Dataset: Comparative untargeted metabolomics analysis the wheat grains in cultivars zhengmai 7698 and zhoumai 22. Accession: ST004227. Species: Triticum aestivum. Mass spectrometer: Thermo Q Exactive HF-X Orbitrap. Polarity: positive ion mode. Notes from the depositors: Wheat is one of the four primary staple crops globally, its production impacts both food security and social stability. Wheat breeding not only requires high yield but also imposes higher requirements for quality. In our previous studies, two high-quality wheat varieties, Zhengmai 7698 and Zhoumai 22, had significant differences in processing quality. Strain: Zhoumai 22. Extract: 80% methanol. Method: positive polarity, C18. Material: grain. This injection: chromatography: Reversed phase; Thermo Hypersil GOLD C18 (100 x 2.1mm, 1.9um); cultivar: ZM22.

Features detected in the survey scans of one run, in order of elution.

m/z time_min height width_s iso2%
348.2658 10.73 1.2e7 11 -
462.2511 10.73 6.0e6 7 -
744.6626 10.73 4.7e6 7 -
401.2833 10.74 1.2e7 8 -
221.6425 10.74 8.0e6 6 -
310.2113 10.74 6.9e6 8 -
645.4707 10.74 5.4e6 11 -
310.2646 10.74 5.0e6 5 -
468.2677 10.74 4.9e6 7 -
410.3106 10.74 4.4e6 6 -
347.2918 10.75 2.6e7 5 -
332.3361 10.75 1.2e7 6 -
310.3503 10.75 6.2e6 5 -
185.1150 10.75 5.6e6 98 -
716.5223 10.75 5.5e6 18 -
310.4162 10.75 3.8e6 3 -
741.5684 10.76 4.7e6 10 -
177.0549 10.76 3.7e6 18 -
550.3872 10.77 1.4e7 7 14
816.5317 10.77 4.1e6 10 -
535.3964 10.77 4.1e6 9 -
572.3691 10.78 1.3e7 7 -
956.6670 10.79 4.8e6 6 -
736.6081 10.79 3.9e6 11 -
601.4440 10.80 1.0e7 7 -
625.3820 10.80 9.6e6 7 -
815.5278 10.80 7.1e6 10 -
730.3520 10.80 6.9e6 13 -
835.5551 10.80 5.6e6 5 -
424.8968 10.81 5.3e6 52 -
332.3422 10.81 4.8e6 4 -
738.5042 10.82 2.7e7 22 -
760.4863 10.82 2.2e7 13 -
397.3469 10.82 8.6e6 6 -
837.6575 10.83 1.3e7 25 -
419.3283 10.83 1.3e7 7 -
870.5227 10.83 7.5e6 13 -
495.2998 10.84 2.2e7 5 -
620.5306 10.84 1.6e7 14 -
315.2272 10.84 6.4e6 5 -
977.5807 10.84 4.8e6 9 -
473.3178 10.84 4.5e6 5 -
828.4736 10.84 4.4e6 13 -
661.4648 10.85 1.0e7 9 -
413.3050 10.85 9.6e6 5 -
353.2430 10.85 9.3e6 5 -
617.4745 10.86 7.1e6 5 -
643.4556 10.86 7.1e6 9 -
407.3131 10.87 2.1e7 5 -
648.1666 10.87 6.0e6 5 29
979.5946 10.87 3.8e6 5 -
644.5305 10.88 1.5e7 16 -
317.2451 10.88 9.2e6 5 -
647.1655 10.88 8.2e6 6 -
631.4691 10.88 6.8e6 8 -
435.3227 10.88 5.7e6 11 -
463.3548 10.88 4.2e6 6 -
409.3291 10.89 9.0e6 5 -
451.3184 10.89 7.4e6 5 -
427.3569 10.90 1.9e7 6 -
614.4836 10.91 7.1e6 12 -
909.7160 10.92 2.2e7 34 -
933.7152 10.92 1.6e7 47 -
916.7080 10.92 1.3e7 42 -
584.5013 10.92 1.0e7 10 -
485.3603 10.92 8.9e6 12 -
792.5958 10.92 7.7e6 11 -
838.6615 10.92 6.9e6 20 -
994.7380 10.92 5.7e6 13 -
501.3547 10.92 5.0e6 5 -
405.3726 10.93 2.5e7 8 -
1277.9437 10.93 1.1e7 8 -
647.4490 10.94 1.2e7 5 -
358.3078 10.95 1.6e7 6 -
775.5323 10.95 9.8e6 9 -
1125.7643 10.95 8.1e6 5 30
669.4700 10.95 6.9e6 10 -
423.3252 10.95 4.8e6 5 -
298.3104 10.95 3.8e6 5 -
320.2924 10.96 3.9e6 4 -
670.4115 10.97 7.2e6 10 -
336.3258 10.97 4.3e6 6 -
753.4229 10.98 2.3e7 9 12
359.2920 10.98 1.0e7 5 -
708.5122 10.98 9.5e6 9 -
680.4802 10.98 8.0e6 10 -
1055.7432 10.98 7.0e6 10 35
1281.9700 10.98 6.4e6 11 36
949.4976 10.98 4.6e6 28 -
776.5794 10.98 4.4e6 8 -
365.3025 10.98 4.1e6 5 -
443.3341 10.98 4.0e6 48 -
551.3283 10.99 1.5e7 8 -
947.4843 10.99 1.3e7 22 -
1342.9274 10.99 1.0e7 6 45
1325.9000 10.99 6.9e6 6 44
852.4740 10.99 6.2e6 10 -
149.7612 10.99 5.9e6 6 -
149.8727 10.99 5.5e6 6 -
479.3126 10.99 5.2e6 5 -
1305.9716 10.99 4.7e6 10 43
784.4863 11.00 2.3e7 19 13
495.2657 11.00 8.4e6 8 -
1015.4717 11.00 6.5e6 21 -
383.2299 11.00 4.1e6 8 -
920.4599 11.00 3.8e6 11 -
761.5885 11.01 1.3e7 23 -
785.5877 11.01 1.1e7 22 -
709.5146 11.01 4.4e6 9 -
732.5505 11.01 3.9e6 22 -
449.3033 11.02 1.7e7 5 -
1109.7331 11.02 9.2e6 5 35
685.5038 11.02 8.5e6 10 -
1351.8949 11.02 6.3e6 6 -
948.4879 11.02 5.9e6 23 -
1402.9695 11.02 5.6e6 5 -
647.3634 11.03 2.5e7 7 9
995.5913 11.03 8.5e6 6 28
1309.8100 11.03 6.3e6 6 49
625.3814 11.04 7.7e6 7 -
952.7296 11.05 5.1e6 25 -
566.8885 11.06 1.0e7 36 -
1279.9561 11.06 9.5e6 12 -
294.9389 11.07 9.5e6 42 -
349.3100 11.07 7.3e6 5 -
643.4542 11.07 5.4e6 11 -
503.4432 11.07 4.0e6 6 -
576.5068 11.08 1.4e7 36 -
645.4699 11.08 1.3e7 7 -
104.3978 11.08 8.8e6 8 -
104.4000 11.08 6.0e6 8 -
770.8506 11.08 5.5e6 32 -
104.5093 11.08 4.9e6 8 -
797.5172 11.09 2.0e7 6 15
362.9261 11.09 1.6e7 43 -
498.9013 11.09 1.2e7 36 -
951.7259 11.09 9.2e6 23 -
655.4677 11.09 8.4e6 8 26
702.8632 11.09 8.2e6 33 -
629.4756 11.09 6.7e6 13 -
256.0792 11.09 5.9e6 105 -
586.5169 11.09 5.5e6 8 -
932.7033 11.09 5.2e6 43 -
646.2582 11.09 4.8e6 7 -
696.5405 11.09 4.5e6 6 -
838.8380 11.09 4.1e6 34 -
478.2871 11.09 4.0e6 9 -
430.9139 11.10 2.2e7 43 -
836.5404 11.11 4.3e6 10 -
781.1877 11.12 1.7e7 5 57
776.2323 11.12 6.1e6 5 60
158.9641 11.13 2.4e7 41 -
634.8759 11.13 8.3e6 34 -
577.5190 11.16 1.4e7 25 -
342.1158 11.16 9.7e6 105 -
435.3235 11.16 8.9e6 5 -
906.7605 11.17 6.8e6 26 -
731.5417 11.17 6.4e6 13 -
373.2690 11.18 6.8e6 5 -
655.4917 11.19 2.4e7 14 -
397.3829 11.19 5.9e6 11 -
590.1960 11.19 5.7e6 5 -
597.4875 11.19 4.9e6 19 -
815.5267 11.19 4.9e6 15 -
320.2924 11.20 8.2e6 5 -
1199.7722 11.20 6.1e6 6 41
298.3105 11.21 6.5e6 5 -
702.3203 11.21 4.0e6 9 -
730.5380 11.24 1.5e7 13 -
375.3257 11.24 1.1e7 5 -
907.6973 11.24 7.3e6 46 -
869.5362 11.24 4.5e6 9 -
465.2175 11.25 1.6e7 5 -
814.6313 11.25 1.1e7 21 -
1063.7783 11.25 1.1e7 17 -
647.4855 11.25 8.2e6 10 -
601.1921 11.25 4.3e6 5 -
754.5363 11.25 4.3e6 9 -
533.2051 11.25 3.8e6 5 -
768.5537 11.25 3.8e6 16 -
877.7283 11.25 3.8e6 28 -
397.2300 11.26 1.7e7 5 -
387.2780 11.26 8.9e6 5 -
197.0786 11.26 6.5e6 94 -
157.0836 11.26 4.3e6 50 -
817.5217 11.27 2.4e7 7 19
337.2736 11.27 2.1e7 11 -
403.3269 11.27 1.3e7 5 -
355.2516 11.27 9.3e6 6 -
752.5199 11.27 7.1e6 15 -
409.2597 11.27 5.3e6 8 -
772.5844 11.27 5.0e6 19 -
669.1793 11.27 4.9e6 7 -
371.3007 11.27 4.0e6 5 -
915.7044 11.28 1.9e7 43 -
905.7570 11.28 1.1e7 26 -
796.5931 11.28 1.1e7 8 16
782.2835 11.28 8.3e6 7 -
801.6171 11.28 8.1e6 7 -
815.6349 11.28 6.2e6 22 -
851.7124 11.28 6.2e6 15 -
836.6135 11.28 5.3e6 13 -
801.6357 11.28 4.5e6 8 -
908.7023 11.28 4.4e6 30 -
917.7195 11.29 2.7e7 44 25
927.7255 11.29 6.2e6 18 -
441.3338 11.29 9.3e6 5 -
172.0944 11.29 8.8e6 60 -
931.6999 11.29 8.5e6 40 -
734.5689 11.29 5.4e6 19 -
911.7320 11.30 2.4e7 21 21
645.4699 11.30 1.1e7 6 -
634.5403 11.30 7.7e6 11 -
965.7427 11.30 5.3e6 18 -
684.6498 11.30 3.7e6 11 -
655.4682 11.31 1.4e7 9 -
451.3181 11.31 5.5e6 5 -
163.0131 11.32 1.4e7 57 -
183.0629 11.32 7.2e6 55 -
437.3390 11.33 7.2e6 11 -
133.0025 11.33 7.0e6 54 -
656.4705 11.34 6.6e6 9 -
633.5091 11.34 5.8e6 6 -
689.4747 11.34 4.6e6 6 -
441.2976 11.35 9.4e6 25 -
272.9444 11.35 8.4e6 12 16
447.3234 11.35 7.3e6 6 -
706.6320 11.35 7.1e6 15 -
425.3413 11.35 7.0e6 6 -
647.5582 11.37 1.1e7 21 -
215.1256 11.37 6.4e6 52 -
204.9572 11.37 6.2e6 13 -
833.5389 11.37 4.4e6 6 -
1152.1085 11.38 4.8e6 8 35
603.5211 11.39 9.4e6 12 -
968.6344 11.39 8.5e6 9 -
648.5618 11.40 4.9e6 23 -
852.4730 11.40 4.4e6 8 -
703.4266 11.40 3.7e6 7 -
784.4863 11.41 2.6e7 8 12
141.0311 11.41 1.1e7 111 -
766.5800 11.41 9.8e6 8 12
669.5426 11.41 8.0e6 16 17
615.4603 11.41 4.6e6 5 -
955.5966 11.41 4.1e6 6 -
967.6293 11.42 1.8e7 11 -
137.0659 11.42 6.4e6 23 -
449.3393 11.42 6.2e6 6 -
690.6371 11.42 5.4e6 16 -
817.5438 11.43 2.5e7 6 13
307.2826 11.44 9.6e6 12 -
288.9219 11.45 1.8e7 55 -
381.2677 11.45 8.8e6 5 -
740.5223 11.46 1.4e7 11 16
848.5387 11.46 1.1e7 7 18
888.7682 11.46 7.7e6 15 22
105.0400 11.46 7.2e6 32 -
953.7409 11.46 4.9e6 25 -
339.2895 11.46 4.3e6 12 -
433.3076 11.47 2.2e7 5 -
220.9347 11.47 1.7e7 11 -
191.1068 11.47 8.6e6 5 -
573.4876 11.47 8.3e6 23 -
593.5980 11.47 5.5e6 15 -
184.0735 11.47 5.4e6 12 -
602.5115 11.47 5.2e6 6 -
411.3257 11.48 1.2e7 5 -
853.7275 11.48 1.0e7 26 -
111.0208 11.48 6.6e6 68 -
151.0754 11.48 4.3e6 5 -
653.4530 11.48 4.0e6 6 -
491.7965 11.49 1.1e7 8 -
432.2999 11.49 7.6e6 6 -
418.8795 11.49 6.0e6 6 -
721.1849 11.49 5.6e6 7 55
410.3178 11.49 5.0e6 5 -
822.6420 11.49 3.8e6 15 -
350.8923 11.50 1.1e7 9 -
314.9312 11.51 7.0e6 17 -
491.2948 11.52 2.0e7 8 -
409.3290 11.52 1.7e7 5 -
184.9735 11.52 7.1e6 20 -
756.5527 11.52 7.0e6 18 -
284.2949 11.52 5.8e6 6 -
583.3969 11.52 4.2e6 5 -
166.0614 11.52 3.8e6 25 -
647.4859 11.53 1.4e7 8 -
480.8492 11.53 5.9e6 8 -
119.0556 11.53 5.1e6 25 -
390.7730 11.53 4.8e6 13 -
471.2995 11.53 4.4e6 5 -
282.9051 11.54 1.5e7 17 -
149.0181 11.54 8.9e6 6 -
148.9949 11.54 5.1e6 4 -
615.5798 11.56 2.8e7 19 11
321.3153 11.56 1.1e7 6 -
697.6577 11.56 7.5e6 5 -
567.4289 11.56 6.2e6 5 -
454.3204 11.56 5.2e6 5 -
675.6759 11.56 4.3e6 4 -
552.2521 11.57 1.1e7 6 -
777.5427 11.57 8.8e6 11 -
408.3148 11.57 4.8e6 6 -
438.3429 11.57 4.3e6 5 -
423.7258 11.57 4.0e6 19 -
376.2981 11.58 1.5e7 6 -
412.8629 11.58 7.3e6 15 -
875.4887 11.58 5.6e6 22 -
152.9471 11.58 5.5e6 18 -
426.2869 11.59 4.2e6 6 -
329.2420 11.59 3.7e6 13 -
148.9798 11.60 4.8e6 5 -
412.7775 11.60 4.7e6 19 -
444.8894 11.60 4.6e6 13 -
427.3570 11.60 4.1e6 6 -
149.0053 11.61 2.3e7 5 -
319.1946 11.61 1.1e7 18 -
327.2200 11.61 5.7e6 13 -
542.8211 11.61 5.0e6 16 -
873.4803 11.62 2.6e7 24 -
478.3294 11.62 1.9e7 18 -
779.4730 11.62 1.7e7 22 -
351.2208 11.62 1.5e7 18 -
485.3601 11.62 1.3e7 6 -
842.5220 11.62 1.0e7 19 -
346.2717 11.62 7.4e6 15 -
449.3393 11.62 7.1e6 6 -
812.6162 11.62 6.0e6 17 -
117.0091 11.62 4.5e6 6 -
397.7541 11.62 4.0e6 15 -
399.7653 11.63 1.8e7 18 -
116.9800 11.63 9.9e6 10 -
148.9945 11.63 5.2e6 5 -
116.9724 11.63 4.0e6 11 -
529.2214 11.64 6.1e6 16 -
593.6989 11.64 6.1e6 14 -
359.2468 11.64 5.4e6 20 -
778.5417 11.64 5.3e6 16 -
263.9935 11.64 4.5e6 19 -
502.3292 11.64 3.8e6 18 -
473.6909 11.65 1.5e7 17 -
739.5523 11.65 1.1e7 9 -
633.4852 11.65 6.5e6 14 -
148.9772 11.65 6.4e6 4 -
843.5253 11.65 5.1e6 17 -
425.7852 11.65 5.0e6 14 -
116.9620 11.65 4.8e6 5 -
554.5146 11.65 4.5e6 10 -
219.0542 11.65 4.3e6 20 -
149.0050 11.66 2.9e7 11 -
116.9811 11.66 2.1e7 8 -
246.9372 11.66 1.0e7 11 -
246.9288 11.66 5.5e6 16 -
420.2387 11.66 5.0e6 10 -
149.0010 11.67 1.2e7 6 -
362.8861 11.67 6.5e6 17 -
181.0345 11.67 6.2e6 7 -
257.0100 11.67 3.9e6 19 -
400.2678 11.67 3.8e6 18 -
507.8626 11.67 3.8e6 13 -
738.5491 11.68 2.6e7 9 -
153.0435 11.68 1.8e7 25 -
167.0591 11.68 1.6e7 23 -
149.0451 11.68 7.3e6 8 -
248.9771 11.68 6.6e6 19 -
800.5195 11.68 6.6e6 9 -
355.2520 11.68 5.8e6 20 -
139.0255 11.68 5.8e6 12 -
117.0088 11.68 5.5e6 5 -
441.8807 11.68 5.0e6 14 -
226.9994 11.68 4.9e6 18 -
203.0594 11.68 4.2e6 19 -
163.0643 11.68 4.1e6 18 -
190.9906 11.68 3.7e6 14 -
247.9473 11.69 2.6e7 17 -
230.9665 11.69 2.3e7 23 -
116.9909 11.69 1.6e7 13 -
282.9630 11.69 1.6e7 18 -
528.7199 11.69 1.1e7 16 -
911.6950 11.69 9.5e6 12 -
604.7914 11.69 9.3e6 15 -
432.7179 11.69 6.1e6 19 -
217.0750 11.69 5.9e6 15 -
249.1011 11.69 5.0e6 16 -
657.4843 11.69 4.8e6 16 -
392.9148 11.69 4.8e6 9 -
218.9109 11.69 4.2e6 17 -
734.7489 11.69 4.2e6 16 -
410.7618 11.69 3.8e6 19 -
232.9284 11.70 2.4e7 19 -
394.9124 11.70 1.6e7 16 -
149.0026 11.70 1.4e7 12 -
168.0307 11.70 1.4e7 22 -
220.9448 11.70 1.2e7 23 -
419.7369 11.70 9.9e6 9 -
248.9484 11.70 8.3e6 17 -
636.8176 11.70 7.2e6 14 -
204.9700 11.70 7.1e6 13 -
608.5013 11.70 6.3e6 12 -
106.9999 11.70 5.2e6 19 -
